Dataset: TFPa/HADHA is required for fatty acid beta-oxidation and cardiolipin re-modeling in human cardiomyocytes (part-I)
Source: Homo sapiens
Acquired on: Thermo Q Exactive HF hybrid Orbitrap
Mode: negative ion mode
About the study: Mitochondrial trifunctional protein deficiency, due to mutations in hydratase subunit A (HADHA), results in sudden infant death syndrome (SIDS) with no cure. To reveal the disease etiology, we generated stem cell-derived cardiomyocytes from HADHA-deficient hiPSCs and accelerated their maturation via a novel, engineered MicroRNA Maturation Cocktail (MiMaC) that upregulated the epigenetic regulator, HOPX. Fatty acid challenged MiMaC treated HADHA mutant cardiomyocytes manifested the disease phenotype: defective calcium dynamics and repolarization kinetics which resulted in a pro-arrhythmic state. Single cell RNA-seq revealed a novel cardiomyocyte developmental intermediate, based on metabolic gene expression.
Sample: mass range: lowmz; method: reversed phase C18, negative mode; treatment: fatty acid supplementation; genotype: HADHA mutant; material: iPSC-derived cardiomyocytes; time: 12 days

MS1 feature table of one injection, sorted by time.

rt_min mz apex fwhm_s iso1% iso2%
4.79 716.526 1.4e5 2 - -
4.79 294.179 1.3e5 2 - -
4.79 345.138 1.2e5 3 - -
4.80 212.058 3.5e5 3 - -
4.80 775.953 2.9e5 2 99 -
4.80 119.024 2.5e5 27 - -
4.80 868.600 2.5e5 3 - -
4.80 118.003 1.8e5 29 - -
4.80 445.354 1.4e5 3 - -
4.80 215.897 1.4e5 7 - -
4.81 211.229 1.4e5 4 - -
4.81 212.925 1.4e5 4 - -
4.81 720.498 1.2e6 4 39 11
4.81 171.138 1.3e5 4 - -
4.82 208.351 1.5e5 19 - -
4.83 662.477 1.7e5 3 - -
4.83 212.928 1.3e5 4 - -
4.85 749.582 6.9e5 4 47 -
4.85 544.450 4.1e5 3 35 31
4.85 210.144 2.7e5 4 - -
4.85 571.470 2.2e5 3 - -
4.85 799.550 2.0e5 3 - -
4.85 403.306 1.5e5 4 - -
4.85 210.395 1.5e5 3 - -
4.85 210.150 1.4e5 3 - -
4.86 554.479 6.5e5 3 39 -
4.86 101.510 5.7e5 4 - -
4.86 766.540 3.2e5 3 51 -
4.86 101.621 3.2e5 3 - -
4.86 228.396 1.7e5 3 - -
4.86 716.525 1.6e5 5 38 -
4.86 197.640 1.6e5 8 - -
4.86 221.892 1.6e5 3 - -
4.86 101.512 1.4e5 3 - -
4.86 816.535 1.3e5 5 - -
4.86 304.243 1.7e5 6 - -
4.86 116.920 1.3e5 4 - -
4.86 303.233 1.2e5 3 - -
4.88 734.534 6.0e5 3 - -
4.88 744.565 4.8e5 4 58 -
4.88 698.559 3.3e5 2 - -
4.88 736.533 2.1e5 2 46 -
4.88 761.554 1.5e5 2 - -
4.89 779.555 1.4e5 4 - -
4.90 552.500 1.6e5 3 - -
4.90 123.055 1.2e5 5 - -
4.90 212.100 1.2e5 6 - -
4.90 735.538 2.3e5 3 - -
4.90 216.648 1.4e5 3 - -
4.91 209.640 5.3e5 4 - -
4.91 209.647 2.7e5 3 - -
4.91 209.891 2.6e5 4 - -
4.91 209.897 1.6e5 4 - -
4.91 708.498 1.2e5 3 - -
4.92 212.129 5.9e5 4 - -
4.92 211.228 2.5e5 4 - -
4.92 212.927 2.1e5 4 - -
4.93 204.144 1.8e5 5 - -
4.94 256.083 1.3e5 5 - -
4.94 580.495 6.5e5 4 45 -
4.94 775.598 3.3e5 4 53 -
4.94 570.466 2.7e5 4 38 -
4.94 215.899 1.8e5 15 - -
4.94 761.584 1.3e5 3 - -
4.94 534.489 1.3e5 3 - -
4.94 838.439 1.3e5 3 - -
4.95 597.485 2.3e5 3 43 -
4.95 793.538 1.7e5 5 - -
4.95 171.138 1.2e5 7 - -
4.96 742.541 1.5e5 2 - -
4.96 215.892 1.3e5 3 - -
4.96 112.984 1.2e5 1 - -
4.97 772.531 1.3e5 3 40 -
4.97 208.354 1.2e5 2 - -
4.97 178.061 1.2e5 6 - -
4.98 393.374 4.6e5 4 36 -
4.98 673.482 1.6e5 20 - -
4.98 723.498 1.4e5 4 - -
4.98 860.544 1.3e5 3 - -
4.98 829.581 9.3e5 4 - -
4.98 893.612 2.9e5 7 - -
4.98 481.331 2.3e5 3 - -
4.98 239.095 1.3e5 2 - -
5.00 212.019 7.7e5 4 - -
5.01 844.599 9.6e5 4 22 -
5.01 688.493 8.9e5 9 38 -
5.01 778.561 6.9e5 3 41 8
5.01 830.584 2.9e5 4 - -
5.01 792.561 2.5e5 3 - -
5.01 253.217 1.8e5 11 - -
5.01 393.284 1.5e5 3 - -
5.01 434.338 1.9e5 7 - -
5.01 269.249 1.8e5 12 - -
5.01 241.217 1.5e5 2 - -
5.01 134.071 1.2e5 3 - -
5.02 313.078 1.1e6 3 21 12
5.02 239.059 8.5e5 3 - -
5.02 165.040 7.9e5 3 - -
5.02 223.028 2.6e5 3 - -
5.02 191.131 2.3e5 3 - -
5.02 212.927 2.3e5 3 - -
5.02 846.528 1.8e5 3 - -
5.02 297.047 1.3e5 2 - -
5.02 749.915 1.2e5 2 - -
5.03 187.384 4.8e5 4 - -
5.03 187.389 2.8e5 4 - -
5.03 187.634 1.9e5 4 - -
5.03 749.148 1.5e5 5 - -
5.03 240.059 1.4e5 2 - -
5.03 191.136 1.3e5 3 - -
5.03 148.051 1.3e5 6 - -
5.04 553.495 6.0e5 4 36 -
5.04 339.200 1.4e5 4 - -
5.05 212.048 1.2e5 3 - -
5.05 383.175 1.9e5 21 - -
5.06 792.550 2.0e5 6 - -
5.06 445.354 1.4e5 7 - -
5.07 212.020 7.3e5 2 - -
5.07 580.495 3.1e5 5 - -
5.07 389.291 1.3e5 2 - -
5.08 114.935 2.1e5 3 - -
5.09 844.600 7.0e5 4 19 -
5.09 804.576 5.2e5 4 67 20
5.09 889.582 4.5e5 5 66 -
5.09 197.136 2.8e5 10 - -
5.09 830.584 2.8e5 4 - -
5.09 875.477 1.8e5 3 - -
5.09 722.514 1.7e5 3 - -
5.09 304.249 1.5e5 5 - -
5.09 197.387 1.4e5 6 - -
5.09 619.462 1.3e5 3 - -
5.09 837.549 2.4e5 5 - -
5.09 158.938 2.1e5 8 - -
5.09 508.376 1.9e5 12 - -
5.09 197.142 1.6e5 6 - -
5.09 201.025 1.5e5 10 - -
5.10 445.369 6.9e5 3 29 -
5.10 157.051 1.6e5 10 - -
5.10 122.035 1.5e5 10 - -
5.11 429.374 6.9e5 4 34 -
5.11 212.925 2.0e5 3 - -
5.11 211.227 1.9e5 3 - -
5.11 489.395 1.4e5 3 - -
5.12 109.039 3.1e5 22 - -
5.12 139.006 2.6e5 12 - -
5.12 212.097 1.5e5 2 - -
5.12 272.096 1.4e5 10 - -
5.13 136.891 9.7e5 5 - -
5.13 888.471 2.4e5 6 48 -
5.13 132.899 2.3e5 3 - -
5.13 156.056 1.5e5 8 - -
5.14 106.040 4.0e5 29 - -
5.14 135.894 3.2e5 6 - -
5.14 114.935 2.5e5 3 - -
5.14 142.040 1.6e5 15 - -
5.14 121.040 1.5e5 13 - -
5.14 760.551 1.4e5 2 - -
5.14 864.577 1.2e6 5 52 -
5.14 774.569 3.1e5 5 - -
5.14 826.559 2.0e5 4 64 -
5.14 164.046 1.9e5 9 - -
5.14 473.283 1.4e5 4 - -
5.14 171.102 1.3e5 7 - -
5.14 116.933 1.3e5 9 - -
5.15 854.592 9.3e5 4 - -
5.15 836.583 7.2e5 3 59 -
5.15 892.609 5.5e5 3 - -
5.15 419.320 4.5e5 18 - -
5.15 899.604 3.7e5 3 51 -
5.15 144.056 2.4e5 22 - -
5.15 811.532 2.1e5 11 - -
5.15 856.599 1.8e5 3 - -
5.15 878.593 1.6e5 3 62 -
5.15 255.073 1.4e5 8 - -
5.15 208.354 1.3e5 4 - -
5.15 133.040 1.3e5 2 - -
5.16 130.040 3.4e5 29 - -
5.16 582.511 3.3e5 5 43 -
5.16 212.093 2.7e5 24 - -
5.16 568.495 2.6e5 3 59 -
5.16 215.896 1.3e5 8 - -
5.17 120.055 3.5e5 25 - -
5.18 134.894 9.5e5 3 - -
5.18 230.049 2.4e5 21 - -
5.18 134.035 1.7e5 11 - -
5.18 112.984 1.5e5 5 - -
5.18 117.045 1.3e5 13 - -
5.18 344.135 8.6e5 17 17 -
5.18 812.583 7.9e5 3 45 -
5.18 302.089 2.7e5 11 - -
5.18 786.567 1.9e5 2 27 -
5.18 116.024 1.8e5 12 - -
5.18 599.507 1.4e5 3 - -
5.18 121.028 1.3e5 4 - -
5.19 800.582 4.4e5 4 42 -
5.19 612.521 2.4e5 4 37 -
5.19 598.505 1.8e5 4 - -
5.19 159.067 1.6e5 7 - -
5.19 552.500 1.6e5 3 47 -
5.19 145.051 1.5e5 10 - -
